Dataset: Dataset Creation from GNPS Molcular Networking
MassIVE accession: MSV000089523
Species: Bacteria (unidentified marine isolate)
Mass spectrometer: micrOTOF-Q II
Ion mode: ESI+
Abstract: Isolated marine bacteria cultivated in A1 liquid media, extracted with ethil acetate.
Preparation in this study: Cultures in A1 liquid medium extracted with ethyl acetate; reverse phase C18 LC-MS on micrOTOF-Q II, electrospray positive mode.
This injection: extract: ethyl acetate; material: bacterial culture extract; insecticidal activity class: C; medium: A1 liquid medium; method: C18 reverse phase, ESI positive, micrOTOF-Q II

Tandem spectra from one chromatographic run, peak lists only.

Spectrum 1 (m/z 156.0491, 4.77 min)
102.048: 40;
112.019: 41;
113.023: 100;
114.026: 44

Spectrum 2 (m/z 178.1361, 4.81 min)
91.047: 21;
93.052: 34;
97.074: 16;
103.052: 37;
104.046: 15;
105.054: 24;
106.067: 23;
107.071: 33;
108.078: 64;
109.075: 37;
118.063: 26;
120.082: 11;
121.071: 32;
130.063: 15;
133.076: 17;
135.095: 34;
137.106: 12;
178.133: 100

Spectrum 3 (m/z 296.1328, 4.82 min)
94.082: 67;
97.033: 89;
104.053: 59;
109.063: 80;
110.080: 59;
114.068: 67;
123.001: 75;
130.062: 100;
133.048: 77;
134.067: 67;
150.015: 66;
159.083: 58;
182.081: 95;
262.065: 67;
266.014: 75;
277.052: 67;
278.124: 94;
294.168: 69

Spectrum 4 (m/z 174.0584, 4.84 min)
99.016: 21;
102.043: 26;
103.049: 35;
104.044: 11;
106.059: 4;
112.019: 100;
113.030: 65;
114.036: 40;
115.038: 6;
117.087: 4;
120.083: 6;
126.030: 4;
128.052: 7;
129.057: 3;
130.062: 59;
131.059: 3;
133.044: 3;
158.063: 11

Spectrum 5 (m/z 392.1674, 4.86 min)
93.024: 6;
97.947: 7;
121.048: 6;
130.066: 19;
159.060: 7;
270.887: 6;
292.133: 7;
302.166: 5;
312.082: 5;
329.073: 13;
346.011: 5;
356.154: 6;
361.134: 9;
368.263: 6;
374.159: 10;
377.322: 8;
390.123: 7;
392.164: 100

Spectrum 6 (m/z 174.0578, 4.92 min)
91.065: 6;
99.005: 9;
101.030: 7;
102.042: 52;
103.047: 85;
104.055: 11;
106.065: 6;
112.018: 100;
113.025: 90;
114.029: 72;
115.035: 22;
120.058: 6;
124.022: 7;
127.087: 6;
128.051: 24;
129.051: 16;
130.062: 94;
133.064: 6

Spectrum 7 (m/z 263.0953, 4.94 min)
94.058: 12;
95.004: 11;
105.049: 9;
106.066: 10;
108.057: 15;
110.037: 11;
114.009: 6;
119.030: 16;
122.068: 15;
123.076: 100;
124.083: 16;
125.085: 10;
126.023: 12;
130.055: 12;
150.952: 9;
156.081: 10;
246.066: 10;
261.122: 40

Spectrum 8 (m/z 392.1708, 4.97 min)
94.066: 37;
103.050: 34;
110.055: 31;
112.032: 31;
130.069: 86;
174.075: 37;
262.114: 30;
265.107: 32;
284.093: 56;
292.178: 30;
313.109: 29;
335.000: 35;
348.031: 30;
356.171: 32;
372.109: 30;
374.163: 100;
378.097: 37;
390.166: 63

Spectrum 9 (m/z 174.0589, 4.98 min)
85.969: 3;
97.996: 7;
99.008: 6;
101.027: 7;
102.043: 26;
103.052: 34;
104.055: 14;
105.053: 11;
112.021: 38;
113.021: 24;
114.031: 34;
116.080: 9;
126.069: 12;
129.049: 8;
130.061: 100;
144.066: 10;
146.051: 7;
158.067: 8

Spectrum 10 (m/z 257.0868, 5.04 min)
97.039: 58;
101.059: 64;
109.046: 51;
110.054: 53;
115.050: 24;
116.054: 55;
117.063: 42;
123.055: 25;
125.054: 70;
128.051: 40;
130.064: 77;
133.099: 31;
137.068: 100;
142.054: 44;
146.059: 53;
160.048: 25;
165.067: 38;
195.058: 49

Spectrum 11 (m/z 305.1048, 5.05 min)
101.009: 4;
106.067: 7;
110.046: 5;
122.069: 16;
135.091: 6;
136.144: 5;
258.132: 5;
264.108: 4;
269.187: 5;
277.112: 32;
278.103: 10;
282.117: 4;
286.102: 8;
287.112: 4;
289.123: 11;
290.318: 5;
303.108: 6;
305.104: 100

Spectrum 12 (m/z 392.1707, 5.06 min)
93.042: 39;
123.076: 54;
130.079: 54;
135.094: 46;
149.022: 75;
160.074: 46;
257.039: 43;
273.099: 54;
285.093: 46;
286.093: 49;
310.128: 48;
327.165: 46;
339.182: 44;
353.104: 56;
355.133: 46;
374.130: 75;
377.133: 54;
390.169: 100

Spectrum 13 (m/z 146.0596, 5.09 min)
89.036: 13;
91.048: 22;
93.046: 16;
112.013: 13;
113.025: 15;
114.041: 19;
115.025: 16;
117.055: 59;
118.057: 14;
119.038: 16;
129.036: 16;
136.074: 3;
144.096: 19;
146.062: 100

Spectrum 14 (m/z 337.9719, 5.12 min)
97.025: 56;
100.068: 45;
110.047: 54;
112.026: 46;
120.993: 51;
131.063: 67;
136.053: 59;
137.055: 100;
255.044: 48;
290.018: 55;
294.089: 53;
296.095: 76;
298.023: 83;
302.053: 51;
309.086: 53;
314.102: 46;
321.176: 44;
322.135: 77

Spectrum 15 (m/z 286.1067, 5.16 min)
98.053: 7;
100.070: 3;
102.045: 4;
103.049: 16;
108.040: 4;
109.075: 4;
110.063: 7;
112.030: 4;
122.067: 4;
126.029: 4;
130.063: 100;
131.072: 12;
158.058: 21;
159.059: 5;
169.077: 3;
260.089: 4;
270.106: 4;
284.143: 17

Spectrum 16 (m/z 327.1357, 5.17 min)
99.941: 17;
104.047: 22;
109.073: 100;
110.056: 64;
117.042: 21;
118.055: 18;
122.068: 18;
123.085: 27;
131.083: 22;
145.077: 58;
270.065: 22;
271.094: 18;
273.105: 19;
283.165: 25;
299.129: 19;
308.139: 19;
310.087: 25;
325.113: 41

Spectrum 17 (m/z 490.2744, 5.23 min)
110.052: 13;
110.136: 14;
117.061: 14;
122.075: 18;
127.980: 15;
287.075: 13;
309.109: 16;
321.102: 15;
325.101: 13;
326.117: 14;
334.090: 27;
335.012: 14;
342.168: 14;
372.105: 27;
401.068: 14;
472.252: 25;
488.192: 24;
490.273: 100

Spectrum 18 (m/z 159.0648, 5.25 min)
102.039: 27;
103.049: 100;
104.036: 39;
112.018: 36;
127.048: 40;
130.062: 97

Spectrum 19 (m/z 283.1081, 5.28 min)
98.087: 4;
106.069: 5;
107.095: 5;
109.081: 5;
115.057: 8;
117.063: 4;
118.087: 4;
121.029: 4;
130.064: 100;
133.922: 7;
158.056: 9;
159.072: 9;
205.068: 5;
264.130: 8;
266.119: 17;
268.160: 4;
281.156: 6;
283.110: 10

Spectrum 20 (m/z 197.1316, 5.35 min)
91.044: 32;
93.037: 24;
94.025: 22;
95.037: 25;
97.071: 33;
102.025: 18;
103.044: 26;
106.063: 36;
107.064: 38;
108.004: 17;
108.046: 23;
111.989: 17;
113.070: 19;
118.063: 34;
122.055: 100;
125.074: 58;
135.108: 61;
164.079: 18

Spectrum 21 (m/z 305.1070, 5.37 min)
96.052: 2;
110.073: 2;
111.020: 5;
121.006: 2;
122.068: 9;
123.075: 16;
124.084: 2;
136.087: 1;
138.034: 3;
140.043: 1;
142.079: 1;
260.090: 3;
261.096: 1;
277.110: 44;
278.117: 11;
279.108: 6;
288.131: 1;
305.107: 100

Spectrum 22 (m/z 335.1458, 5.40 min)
91.048: 11;
97.024: 13;
101.080: 11;
105.066: 32;
130.061: 100;
142.069: 14;
158.064: 33;
159.062: 13;
266.093: 23;
271.110: 13;
273.051: 13;
276.135: 14;
277.114: 16;
297.149: 11;
304.107: 11;
317.077: 14;
320.155: 18;
333.130: 12

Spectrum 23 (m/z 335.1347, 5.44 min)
96.039: 6;
105.035: 6;
110.083: 6;
118.062: 7;
123.073: 13;
126.065: 6;
130.065: 100;
131.064: 12;
133.093: 8;
158.058: 40;
159.117: 7;
259.105: 7;
275.113: 8;
298.070: 8;
317.134: 9;
318.141: 11;
319.286: 9;
333.094: 14

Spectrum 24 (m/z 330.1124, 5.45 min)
85.964: 16;
103.045: 32;
130.063: 100;
131.059: 16;
140.047: 18;
145.077: 19;
158.053: 51;
254.081: 17;
272.086: 17;
275.062: 20;
281.140: 16;
285.129: 17;
288.178: 16;
312.130: 30;
313.178: 19;
314.125: 24;
328.129: 61;
328.249: 21

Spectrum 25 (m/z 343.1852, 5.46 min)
95.071: 35;
102.086: 30;
109.070: 43;
110.054: 38;
122.071: 37;
123.086: 82;
133.036: 31;
134.112: 34;
279.105: 61;
282.200: 31;
300.094: 33;
308.276: 30;
311.137: 58;
323.088: 43;
324.098: 49;
325.164: 100;
335.056: 36;
341.158: 73

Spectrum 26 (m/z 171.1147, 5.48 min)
91.049: 15;
95.053: 100;
99.063: 10;
100.013: 27;
100.074: 24;
101.959: 10;
114.093: 68;
115.086: 29;
117.049: 32;
127.000: 5;
130.058: 43;
131.035: 14;
141.043: 31

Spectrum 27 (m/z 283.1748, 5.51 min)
95.090: 47;
100.070: 48;
105.051: 47;
108.087: 69;
111.055: 48;
112.045: 54;
115.046: 40;
121.060: 44;
123.070: 50;
126.046: 32;
130.078: 35;
140.112: 33;
153.135: 39;
237.162: 44;
261.107: 36;
264.042: 31;
267.091: 85;
281.125: 100

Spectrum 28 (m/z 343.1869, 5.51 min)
109.072: 93;
110.068: 30;
111.086: 43;
115.039: 29;
123.090: 61;
130.062: 37;
135.055: 22;
181.070: 21;
253.147: 26;
281.176: 50;
317.170: 25;
324.143: 26;
325.190: 37;
326.114: 26;
327.086: 32;
327.167: 29;
341.157: 100;
341.299: 23

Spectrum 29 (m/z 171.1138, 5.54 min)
91.060: 26;
95.056: 100;
96.070: 18;
102.037: 12;
103.043: 9;
103.954: 16;
114.105: 47;
115.053: 31;
127.087: 30;
129.043: 36;
132.064: 47;
133.051: 26;
135.049: 33

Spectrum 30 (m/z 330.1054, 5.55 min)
107.088: 9;
108.019: 11;
109.095: 8;
118.055: 9;
129.067: 10;
130.061: 100;
146.958: 8;
158.067: 28;
213.053: 9;
268.118: 11;
282.207: 8;
293.139: 13;
297.084: 9;
301.167: 8;
310.114: 22;
311.149: 23;
315.121: 9;
328.120: 17
